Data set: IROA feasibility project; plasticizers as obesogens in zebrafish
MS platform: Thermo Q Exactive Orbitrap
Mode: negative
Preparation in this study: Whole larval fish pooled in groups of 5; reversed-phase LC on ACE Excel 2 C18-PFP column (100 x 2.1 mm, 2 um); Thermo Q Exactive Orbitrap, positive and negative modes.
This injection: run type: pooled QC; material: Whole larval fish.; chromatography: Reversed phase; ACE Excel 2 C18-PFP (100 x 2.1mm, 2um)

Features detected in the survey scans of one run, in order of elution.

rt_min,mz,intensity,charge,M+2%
8.00,79.956,4.1e5,-,-
8.00,341.959,2.6e5,1,7
8.00,129.019,2.3e5,1,-
8.00,132.044,1.3e5,-,-
8.00,296.979,9.4e4,-,-
8.00,271.958,7.0e4,-,-
8.00,347.978,2.0e5,1,-
8.00,269.962,1.8e5,-,-
8.00,233.103,1.5e5,1,-
8.00,323.979,1.1e5,1,13
8.00,211.678,7.7e4,-,-
8.00,212.323,7.6e4,-,-
8.01,229.107,3.7e5,1,-
8.01,254.073,7.3e4,2,-
8.01,363.120,6.5e4,1,-
8.01,201.077,2.3e5,1,-
8.02,185.027,2.8e5,1,5
8.03,157.087,2.7e5,1,-
8.03,241.108,9.9e4,1,-
8.04,215.001,2.3e5,1,5
8.04,159.066,1.1e5,1,-
8.04,189.114,4.6e5,1,-
8.04,318.084,6.7e4,1,-
8.04,230.997,2.1e5,1,9
8.04,146.939,1.1e5,-,-
8.04,232.060,6.5e4,2,-
8.06,241.120,3.8e5,1,-
8.06,151.040,9.1e4,-,-
8.07,258.991,2.6e5,1,4
8.07,145.087,2.0e5,1,-
8.07,275.024,1.0e5,1,-
8.09,141.056,1.2e5,-,-
8.09,271.080,5.4e5,1,-
8.09,83.050,2.0e5,1,-
8.09,333.050,8.9e4,1,-
8.09,199.058,8.2e4,-,-
8.09,339.068,6.5e4,1,-
8.10,217.108,3.4e5,1,-
8.11,141.092,5.2e5,1,-
8.11,315.039,3.9e5,1,-
8.11,231.087,3.1e5,1,-
8.11,321.056,1.7e5,1,-
8.11,221.059,1.7e5,1,34
8.11,371.170,1.5e5,1,-
8.11,383.027,9.0e4,1,-
8.11,243.039,7.0e4,1,30
8.11,393.153,6.5e4,-,-
8.11,273.008,4.0e5,1,3
8.11,127.076,1.3e5,1,-
8.11,171.067,1.2e5,1,-
8.11,92.007,8.2e4,-,-
8.11,180.066,7.3e4,-,-
8.11,242.013,7.2e4,-,-
8.12,83.025,3.9e5,-,-
8.12,157.087,3.2e5,1,-
8.12,243.171,2.9e5,1,-
8.12,153.019,2.6e5,1,-
8.12,201.077,1.4e5,1,-
8.12,401.170,7.2e4,1,-
8.12,286.089,1.2e5,1,-
8.13,283.069,4.1e5,1,-
8.13,294.107,2.8e5,-,-
8.13,225.116,2.2e5,-,-
8.13,243.135,1.5e5,1,6
8.13,345.041,8.6e4,1,-
8.13,315.106,6.5e4,-,-
8.13,251.053,1.2e5,1,-
8.15,185.027,6.8e4,1,-
8.15,242.997,1.2e5,1,-
8.15,248.960,9.0e4,-,-
8.16,261.135,4.3e5,1,-
8.16,213.018,2.2e5,1,26
8.16,201.114,1.9e5,1,-
8.16,213.963,9.3e4,-,-
8.17,230.140,4.9e5,1,-
8.17,189.114,2.5e5,1,-
8.17,243.124,1.0e5,1,-
8.19,281.150,8.2e4,1,-
8.19,121.030,1.4e5,-,-
8.19,233.006,7.6e4,-,-
8.19,190.051,6.6e4,-,-
8.20,345.155,1.0e5,1,-
8.20,263.022,8.7e4,1,-
8.21,190.991,2.0e5,2,-
8.21,259.119,8.4e4,1,-
8.21,215.092,1.3e5,1,-
8.22,245.012,1.1e5,1,-
8.23,251.054,2.8e5,1,-
8.24,175.097,1.5e5,1,-
8.24,240.086,1.2e5,1,-
8.25,140.072,2.2e5,1,-
8.25,175.960,9.1e4,-,-
8.25,102.956,1.7e5,-,-
8.25,145.087,1.6e5,1,-
8.26,229.107,8.5e4,1,-
8.26,241.107,1.1e5,1,-
8.26,158.082,8.7e4,1,-
8.27,164.957,6.6e4,-,-
8.28,185.082,1.3e5,1,-
8.28,261.124,1.3e5,1,-
8.28,158.979,1.0e5,-,-
8.29,287.024,3.7e5,1,4
8.29,123.044,8.4e4,-,-
8.29,182.082,7.6e4,-,-
8.29,270.989,7.2e4,1,-
8.30,271.080,4.0e5,1,2
8.30,333.050,7.6e4,1,-
8.30,99.008,5.3e5,1,-
8.30,243.124,1.8e5,1,-
8.31,184.097,1.2e5,1,-
8.32,189.114,1.1e5,1,-
8.32,107.050,1.1e5,1,-
8.32,187.978,7.6e4,2,-
8.32,127.077,6.5e4,-,-
8.33,151.040,1.3e5,-,-
8.33,190.928,1.3e5,1,6
8.33,429.159,1.0e5,1,-
8.33,279.989,8.9e4,-,-
8.34,247.119,2.7e5,1,-
8.34,242.943,2.6e5,-,-
8.34,202.109,2.0e5,1,-
8.34,180.973,1.7e5,-,-
8.35,164.927,1.9e5,-,-
8.35,325.096,6.9e4,1,-
8.35,159.102,6.9e4,1,-
8.37,215.092,1.1e5,1,-
8.37,231.124,6.8e4,1,-
8.37,194.046,7.7e4,1,-
8.38,171.066,3.3e5,1,-
8.38,243.032,1.5e5,1,5
8.38,127.077,1.2e5,-,-
8.38,290.060,1.1e5,1,-
8.38,165.067,6.5e4,-,-
8.39,137.024,1.1e5,-,-
8.39,104.954,6.6e4,-,-
8.39,274.111,1.1e5,-,-
8.39,113.989,7.9e4,-,-
8.39,153.019,7.9e4,-,-
8.40,322.983,2.3e5,-,-
8.40,271.984,1.2e5,-,-
8.40,240.981,8.2e4,-,-
8.40,203.082,8.3e4,-,-
8.40,261.134,7.3e4,-,-
8.40,384.952,6.7e4,-,-
8.41,172.831,7.3e4,-,-
8.41,199.805,2.7e5,-,-
8.41,176.072,9.5e4,-,-
8.41,257.819,7.8e4,-,-
8.41,458.977,1.4e5,-,-
8.41,246.963,9.9e4,-,-
8.41,396.085,9.3e4,-,-
8.41,186.746,4.0e5,-,-
8.41,243.123,3.1e5,-,-
8.41,185.344,1.8e5,-,-
8.41,448.114,1.5e5,-,-
8.41,418.067,1.3e5,-,-
8.42,436.079,1.7e5,-,-
8.42,221.059,1.6e5,-,-
8.42,92.025,1.6e5,-,-
8.42,123.082,1.4e5,-,-
8.42,298.985,1.3e5,-,-
8.42,197.808,5.0e5,-,-
8.42,195.810,3.8e5,-,-
8.42,158.846,2.3e5,-,-
8.42,202.108,2.2e5,-,-
8.42,203.002,2.0e5,-,-
8.42,171.983,1.5e5,-,-
8.42,463.070,1.4e5,-,-
8.42,81.952,1.2e5,-,-
8.42,392.049,2.9e5,-,-
8.42,232.059,2.5e5,-,-
8.42,600.992,1.6e5,-,-
8.42,607.009,1.5e5,-,-
8.42,167.071,1.4e5,-,-
8.42,372.178,1.2e5,-,-
8.43,395.080,4.1e5,-,-
8.43,457.052,2.8e5,-,-
8.43,85.004,2.5e5,-,-
8.43,345.925,2.1e5,-,-
8.43,166.834,1.4e5,-,-
8.43,406.068,1.4e5,-,-
8.43,599.066,1.4e5,-,-
8.43,455.128,1.0e5,-,-
8.43,312.881,9.3e4,-,-
8.43,399.004,4.3e5,-,-
8.43,347.921,2.7e5,-,-
8.43,191.008,1.0e5,-,-
8.43,315.040,3.3e5,-,-
8.43,321.058,1.3e5,-,-
8.43,172.831,1.2e5,-,-
8.43,246.963,1.0e5,-,-
8.44,170.833,1.5e5,-,-
8.44,159.102,1.2e5,-,-
8.44,168.836,9.0e4,-,-
8.44,244.966,2.7e5,-,-
8.44,255.822,1.1e5,-,-
8.44,256.990,7.5e4,-,-
8.45,316.965,3.9e5,1,-
8.45,245.048,4.7e5,1,-
8.45,483.972,2.4e5,1,46
8.45,271.984,1.1e5,-,-
8.45,322.982,2.6e5,-,-
8.46,190.051,8.5e4,1,-
8.46,295.958,6.6e4,-,-
8.47,253.106,3.4e5,1,-
8.47,248.960,7.0e4,-,-
8.48,215.092,2.8e5,1,-
8.48,255.135,1.2e5,1,-
8.48,257.012,1.0e5,1,-
8.48,372.111,9.4e4,1,-
8.48,241.108,9.2e4,1,-
8.48,277.155,7.6e4,1,-
8.48,85.004,2.2e5,-,-
8.49,89.024,1.5e5,1,10
8.49,232.560,7.8e4,-,-
8.50,384.021,8.6e4,1,-
8.50,183.066,6.9e4,-,-
8.50,322.051,2.6e5,1,-
8.50,232.451,1.8e5,-,-
8.51,316.036,3.3e5,1,-
8.51,85.004,2.2e5,-,-
8.51,294.112,1.7e5,2,-
8.51,246.991,9.2e4,-,-
8.51,487.156,5.7e5,1,4
8.51,114.019,5.4e5,1,-
8.51,106.041,2.8e5,-,-
8.51,71.013,1.3e5,-,-
8.51,231.708,9.5e4,-,-
8.51,344.058,8.6e4,-,-
8.51,289.059,6.7e4,-,-
8.51,509.136,8.5e4,1,-
8.52,290.040,1.7e5,1,32
8.52,229.017,1.2e5,1,-
8.52,275.103,8.9e4,-,-
8.52,160.842,2.3e5,-,-
8.52,157.087,2.1e5,1,-
8.52,162.839,2.0e5,-,-
8.52,227.091,7.4e4,-,-
8.52,164.835,6.7e4,-,-
8.53,253.085,1.1e5,-,-
8.53,233.068,9.0e4,2,-
8.53,97.066,1.2e5,-,-
8.53,347.065,1.0e5,1,-
8.53,353.082,7.9e4,1,-
8.53,203.129,7.9e4,1,-
8.54,241.017,3.9e5,1,4
8.54,145.087,9.4e4,1,-
8.54,201.113,8.6e4,1,-
8.54,208.062,8.5e4,1,-
8.54,243.124,9.6e4,-,-
8.54,192.067,6.8e4,-,-
8.55,181.014,7.4e4,-,-
8.56,121.030,5.7e5,1,-
8.56,107.050,2.6e5,1,-
8.56,263.050,3.8e5,1,-
8.56,92.007,8.4e4,-,-
8.57,111.081,5.0e5,1,-
8.57,391.135,3.4e5,1,-
8.57,385.119,3.3e5,1,-
8.57,173.319,2.6e5,-,-
8.57,172.843,2.0e5,1,-
8.57,209.058,1.9e5,1,30
8.57,407.099,1.6e5,1,-
8.57,413.117,9.8e4,1,-
8.57,241.070,7.3e4,-,-
8.57,201.022,6.9e4,-,-
8.57,211.037,6.6e4,-,-
8.57,231.041,1.8e5,-,-
8.57,271.059,1.0e5,-,-
8.57,253.022,6.6e4,-,-
8.57,325.021,1.3e5,-,-
8.57,173.324,8.8e4,-,-
8.58,215.092,1.8e5,1,-
8.58,379.161,7.9e4,1,-
8.58,192.018,7.7e4,2,-
8.59,197.082,4.3e5,1,-
8.61,190.928,1.2e5,-,-
8.61,317.123,7.3e4,1,-
8.62,347.065,8.0e4,1,-
8.62,285.095,5.0e5,1,2
8.62,247.082,9.5e4,-,-
8.62,151.039,7.7e4,-,-
8.64,175.959,8.9e4,-,-
8.65,209.045,4.4e5,1,-
8.65,207.011,4.5e5,1,4
8.65,164.927,1.8e5,-,-
8.65,361.224,7.0e4,1,-
8.66,231.124,3.6e5,1,-
8.66,277.155,6.5e4,1,-
8.66,192.067,2.9e5,1,-
8.66,248.960,8.8e4,1,-
8.67,242.943,2.6e5,-,-
8.67,146.961,1.4e5,-,-
8.67,104.954,6.6e4,-,-
8.68,158.979,1.0e5,-,-
8.69,247.072,3.6e5,2,-
8.69,280.069,1.9e5,2,-
8.69,242.997,9.7e4,1,-
8.69,261.007,9.1e4,1,-
8.69,449.169,7.5e4,1,-
8.69,228.034,1.5e5,1,4
8.69,245.012,1.0e5,-,-
8.69,227.090,9.1e4,1,-
8.70,231.052,3.3e5,2,-
8.70,241.107,7.7e4,1,-
8.70,194.082,7.6e4,-,-
8.71,145.087,7.4e4,-,-
8.72,361.224,1.8e5,1,4
8.72,280.097,7.8e4,2,-
8.72,200.084,9.1e4,-,-
8.73,259.119,2.8e5,1,-
8.73,190.051,1.9e5,1,-
8.73,172.041,1.5e5,1,-
8.73,267.084,9.3e4,1,-
8.73,275.149,2.4e5,1,-
8.74,233.043,1.8e5,1,-
8.75,281.012,6.9e4,-,-
8.75,171.066,5.3e5,1,-
8.75,233.067,4.6e5,2,-
8.75,255.123,1.8e5,1,-
8.75,348.069,7.2e4,-,-
8.75,149.024,6.8e4,-,-
8.76,229.107,1.1e5,-,-
8.76,397.149,1.4e5,1,-
8.76,247.082,8.5e4,2,-
8.76,175.025,8.1e4,-,-
8.76,275.067,3.9e5,1,33
8.76,71.049,1.8e5,-,-
8.76,88.003,1.2e5,-,-
8.76,263.114,1.1e5,-,-
8.76,315.084,1.1e5,-,-
8.76,697.299,8.3e4,1,-
8.76,691.287,6.8e4,-,-
8.76,587.163,6.5e4,-,-
8.77,347.065,5.5e5,-,-
8.77,519.177,2.1e5,1,-
8.77,525.192,2.0e5,1,-
8.77,302.086,9.9e4,-,-
8.77,317.033,7.6e4,-,-
8.77,353.082,3.5e5,-,-
8.77,103.076,9.5e4,-,-
8.77,92.007,9.1e4,-,-
8.77,230.061,1.8e5,2,-
8.77,274.070,9.3e4,-,-
8.77,243.123,6.7e4,-,-
8.77,212.103,6.5e4,-,-
8.78,182.989,1.8e5,-,-
8.78,217.441,1.6e5,-,-
8.78,415.053,8.7e4,-,-
8.78,231.050,7.3e4,-,-
8.79,187.097,7.8e4,-,-
8.79,264.087,7.3e4,-,-
8.79,89.024,1.5e5,-,-
8.80,285.133,8.8e4,1,-
8.81,164.927,1.8e5,-,-
8.81,317.114,4.5e5,1,3
8.82,396.037,6.6e4,1,-
8.83,239.091,6.6e4,-,-
8.83,260.008,1.2e5,2,-
8.84,323.074,2.1e5,1,-
8.84,339.038,7.8e4,1,-
8.84,188.035,7.3e4,1,-
8.84,277.070,1.5e5,1,-
8.84,211.098,7.0e4,-,-
8.85,144.012,2.5e5,1,6
8.85,233.067,1.9e5,2,-
8.85,175.025,7.0e4,-,-
8.87,201.077,1.2e5,1,-
8.87,146.939,1.1e5,-,-
8.87,242.943,2.7e5,-,-
8.87,273.008,1.1e5,1,-
8.87,310.930,6.5e4,-,-
8.88,232.060,5.5e5,2,-
8.88,243.033,1.3e5,1,-
8.88,200.128,1.2e5,1,-
8.88,397.150,2.8e5,1,4
8.88,201.114,1.5e5,1,-
8.88,164.957,6.8e4,-,-
8.88,267.016,2.0e5,2,-
8.88,195.066,1.8e5,1,-
8.88,453.086,7.9e4,1,-
8.89,212.003,1.8e5,1,5
8.89,273.044,6.9e4,1,-
8.89,231.123,6.9e4,1,-
8.89,189.114,6.5e4,-,-
8.89,261.135,1.8e5,1,-
8.90,236.093,4.9e5,1,-
8.90,269.139,1.3e5,1,-
8.91,257.139,1.4e5,1,-
8.91,280.993,3.0e5,1,102
8.91,214.145,7.1e4,1,-
8.92,289.041,2.8e5,2,-
8.92,449.132,1.8e5,1,9
8.92,253.041,1.3e5,2,-
8.92,199.025,1.1e5,2,-
8.92,223.711,7.2e4,-,-
8.92,96.959,1.4e5,-,-
8.92,292.049,1.2e5,2,-
8.92,259.053,1.2e5,2,-
8.92,471.114,1.0e5,1,5
